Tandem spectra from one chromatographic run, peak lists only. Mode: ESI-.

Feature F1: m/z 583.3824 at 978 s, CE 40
302.295=999, 172.968=298, 534.661=274, 151.187=233, 136.966=231, 65.911=227, 81.021=218

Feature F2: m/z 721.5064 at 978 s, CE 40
255.234=999, 302.292=876, 721.498=515, 664.727=225, 415.452=200, 167.899=184

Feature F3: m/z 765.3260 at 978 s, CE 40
648.017=999, 226.256=889, 171.168=874, 543.825=853, 84.060=811, 95.998=767, 205.776=730

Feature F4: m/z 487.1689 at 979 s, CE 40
487.169=999, 423.117=111, 242.946=106, 373.201=98, 302.281=95, 228.931=78, 75.915=78, 175.814=75
119.055=74

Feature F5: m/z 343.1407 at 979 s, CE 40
343.140=999, 302.300=865, 177.903=413, 115.921=336, 99.926=296, 173.946=186, 178.156=178, 85.102=164

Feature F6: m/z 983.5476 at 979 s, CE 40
115.921=999, 130.944=237, 302.307=205, 700.221=81, 401.760=75, 430.112=64

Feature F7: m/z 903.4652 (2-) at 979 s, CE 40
302.301=999, 903.461=899, 124.918=318, 132.959=275, 159.726=273

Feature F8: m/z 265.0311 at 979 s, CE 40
133.009=999, 131.015=358, 96.961=272, 221.025=215, 172.818=178, 158.143=163, 226.146=158, 55.062=141

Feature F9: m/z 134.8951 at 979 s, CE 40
134.895=999, 99.926=66, 120.977=23, 93.035=10, 67.965=8

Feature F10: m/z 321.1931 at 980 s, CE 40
321.192=999, 76.970=439, 303.182=372, 150.989=119, 287.155=68, 94.981=64, 152.970=57, 305.161=52
159.097=44

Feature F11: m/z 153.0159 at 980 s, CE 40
133.010=999, 153.016=191, 134.009=58, 78.960=51

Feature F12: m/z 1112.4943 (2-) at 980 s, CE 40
1112.501=999, 290.089=539, 2219.197=275, 2002.929=252, 230.712=219, 305.890=197

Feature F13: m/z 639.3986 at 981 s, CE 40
395.176=999, 363.150=327, 639.398=294, 302.288=62, 379.145=45, 623.367=37, 224.972=33, 377.166=21
395.224=20

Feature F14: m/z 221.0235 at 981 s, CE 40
221.024=999, 89.003=144, 177.017=38, 203.013=31, 210.951=29, 204.159=27

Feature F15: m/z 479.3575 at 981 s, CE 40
479.356=999, 302.290=220, 351.203=105, 337.186=90, 116.930=57

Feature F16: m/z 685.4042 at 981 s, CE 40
381.160=999, 625.382=612, 363.151=395, 441.125=111, 423.114=110, 210.956=108, 365.128=88, 166.129=52
270.921=49, 628.897=47, 373.663=46, 94.096=45, 78.897=39

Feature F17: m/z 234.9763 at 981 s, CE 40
59.014=999, 207.953=39, 148.940=38, 234.976=35

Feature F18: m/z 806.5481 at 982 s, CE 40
302.298=999, 806.539=767, 96.960=616, 78.959=320, 255.232=307, 269.213=293, 528.740=249, 479.151=216
372.087=201, 428.982=178, 99.131=175

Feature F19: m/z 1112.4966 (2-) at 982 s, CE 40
1112.503=999, 290.089=475, 302.298=214, 608.592=197

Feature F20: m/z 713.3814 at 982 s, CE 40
713.375=999, 469.157=435, 292.319=328, 368.772=309, 458.117=306, 294.940=278

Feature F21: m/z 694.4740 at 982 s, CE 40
115.921=999, 130.945=319, 302.294=183, 421.843=99

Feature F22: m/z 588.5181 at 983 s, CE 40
588.520=999, 526.499=193, 61.010=184, 238.921=103, 400.115=97, 296.693=92, 220.255=88, 79.076=86
250.150=86

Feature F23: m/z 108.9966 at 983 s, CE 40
76.970=999, 108.997=302, 94.981=254, 60.975=95, 90.986=88, 57.043=30, 82.875=29

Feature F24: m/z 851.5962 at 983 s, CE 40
607.374=999, 851.600=672, 363.150=370, 302.279=322, 591.343=294, 78.959=162, 764.498=153, 437.170=143
283.265=106, 268.167=106, 423.773=105, 155.875=99

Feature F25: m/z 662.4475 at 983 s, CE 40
115.921=999, 408.221=206, 87.094=66, 56.057=65, 163.980=64, 66.923=57

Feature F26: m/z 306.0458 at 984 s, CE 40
174.025=999, 288.036=897, 175.021=792, 246.005=642, 216.206=603

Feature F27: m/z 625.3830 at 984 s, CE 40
381.160=999, 363.150=343, 625.382=237, 61.989=123, 365.127=70, 210.957=43, 212.936=26, 302.275=23

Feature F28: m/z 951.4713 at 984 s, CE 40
951.466=999, 78.959=837, 302.295=639, 283.265=409, 152.996=181, 286.955=173, 129.075=154

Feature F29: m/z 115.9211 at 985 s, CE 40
115.921=999, 99.926=394, 100.926=12

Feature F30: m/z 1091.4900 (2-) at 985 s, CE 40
1091.486=999, 290.089=423, 302.304=129, 1892.853=128, 1893.860=114, 638.100=88, 637.103=66, 1891.872=66
1601.781=50, 981.436=46, 1544.880=44, 346.008=39, 1214.193=38, 291.089=38, 765.524=37, 171.205=34
298.985=32

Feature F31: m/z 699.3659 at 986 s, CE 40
699.367=999, 281.250=481, 255.233=410, 395.175=346, 639.398=199, 455.142=177, 423.120=139, 667.343=112
363.148=105, 78.959=96, 268.782=95, 289.708=80, 139.098=76

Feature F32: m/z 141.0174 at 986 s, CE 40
59.014=999, 58.771=131, 85.252=126

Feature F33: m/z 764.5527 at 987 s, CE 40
227.202=999, 255.233=971, 302.294=589, 690.510=547, 303.235=373, 59.014=323, 281.249=312, 274.882=311
78.959=307, 463.143=134, 287.179=118, 353.182=107, 61.903=106, 127.954=102

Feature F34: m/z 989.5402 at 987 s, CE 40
501.093=999, 745.308=240, 727.302=224, 302.294=118, 608.777=97, 636.033=93, 99.135=92, 301.376=91
515.494=89, 208.988=84, 463.213=74, 149.138=65

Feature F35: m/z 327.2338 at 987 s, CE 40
327.234=999, 73.600=460

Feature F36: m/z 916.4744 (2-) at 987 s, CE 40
916.473=999, 290.089=333, 1542.861=179, 1543.848=146, 1544.846=62, 154.051=59, 126.056=54, 302.306=45
142.051=38, 291.092=36, 138.056=35, 170.046=23, 229.237=21, 308.299=19, 581.187=19, 152.996=18
150.057=17, 1252.758=16, 134.812=16, 168.067=16, 231.340=16, 269.938=14, 194.048=14, 208.659=14
152.125=13, 128.647=12

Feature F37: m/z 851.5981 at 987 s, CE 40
607.371=999, 851.605=532, 302.289=477, 363.148=327, 591.337=260, 437.166=186, 78.959=179, 255.233=140
152.996=135, 607.272=133, 764.487=122, 465.566=109, 264.848=100, 249.193=94

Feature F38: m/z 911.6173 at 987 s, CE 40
851.595=999, 308.033=821, 647.593=635, 262.931=563

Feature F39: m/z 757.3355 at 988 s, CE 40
115.921=999, 302.297=610, 130.945=373, 289.996=205, 595.929=204, 218.091=197, 407.132=195, 160.973=192

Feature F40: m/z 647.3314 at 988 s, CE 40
647.331=999, 66.058=223, 143.005=208, 73.082=189

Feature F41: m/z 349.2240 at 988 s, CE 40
349.224=999, 317.196=121, 185.976=101, 79.870=97, 312.046=93

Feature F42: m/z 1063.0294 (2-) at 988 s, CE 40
290.088=999, 917.983=806, 917.486=670, 1544.869=585, 1545.844=540, 302.276=294, 581.181=244, 1056.083=139
1445.470=132, 216.406=127, 574.133=118, 353.693=115, 215.214=113, 170.047=112, 258.002=111, 728.318=109
558.693=107, 192.891=106, 371.501=100, 154.050=97

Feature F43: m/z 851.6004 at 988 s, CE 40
607.373=999, 851.599=720, 363.147=284, 437.169=282, 591.341=219, 78.960=209, 302.301=135, 256.240=128
73.081=126, 255.234=122, 367.926=113, 173.922=107, 208.885=104, 100.891=96

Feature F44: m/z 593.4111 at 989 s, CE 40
316.719=999, 553.161=818, 100.214=792

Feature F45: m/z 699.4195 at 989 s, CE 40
281.250=999, 395.175=703, 255.234=581, 639.396=450, 455.135=429, 423.116=416, 302.274=358, 302.306=329
208.933=296, 171.869=246, 55.036=227, 650.855=225

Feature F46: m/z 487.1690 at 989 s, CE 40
487.169=999, 423.116=256, 242.946=159, 351.090=153, 228.930=140, 302.304=115, 402.941=110, 284.939=109

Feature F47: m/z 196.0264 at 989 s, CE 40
132.013=999, 133.010=856, 176.020=795, 178.016=436, 59.014=333, 129.910=302

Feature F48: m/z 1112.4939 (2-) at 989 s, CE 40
1112.488=999, 290.089=321, 302.307=168, 302.275=166, 332.103=158, 1542.780=146, 1082.461=141, 236.146=129
208.878=122, 307.603=114, 256.761=106, 918.765=105, 189.848=104

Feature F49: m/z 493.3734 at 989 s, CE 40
493.374=999, 351.200=121, 201.646=113, 243.408=93, 60.488=93

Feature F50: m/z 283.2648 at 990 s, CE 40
283.265=999, 187.902=8

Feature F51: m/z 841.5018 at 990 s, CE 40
303.234=999, 327.232=704, 841.497=621, 283.244=390, 518.588=323, 328.239=292, 78.959=274, 138.869=243
96.128=231, 96.985=221

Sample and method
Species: Mus musculus
Mass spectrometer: Thermo Q Exactive HF hybrid Orbitrap
Preparation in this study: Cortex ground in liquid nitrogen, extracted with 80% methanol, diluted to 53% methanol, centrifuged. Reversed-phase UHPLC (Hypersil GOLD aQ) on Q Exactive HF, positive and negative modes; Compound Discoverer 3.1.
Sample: genotype: FMR1 knockout; material: anterior cingulate cortex; sample source: Anterior Cingulate Cortex; treatment: KO; chromatography: Reversed phase; Thermo Hypersil GOLD aQ (100 x 2.1mm,1.9um)
Project: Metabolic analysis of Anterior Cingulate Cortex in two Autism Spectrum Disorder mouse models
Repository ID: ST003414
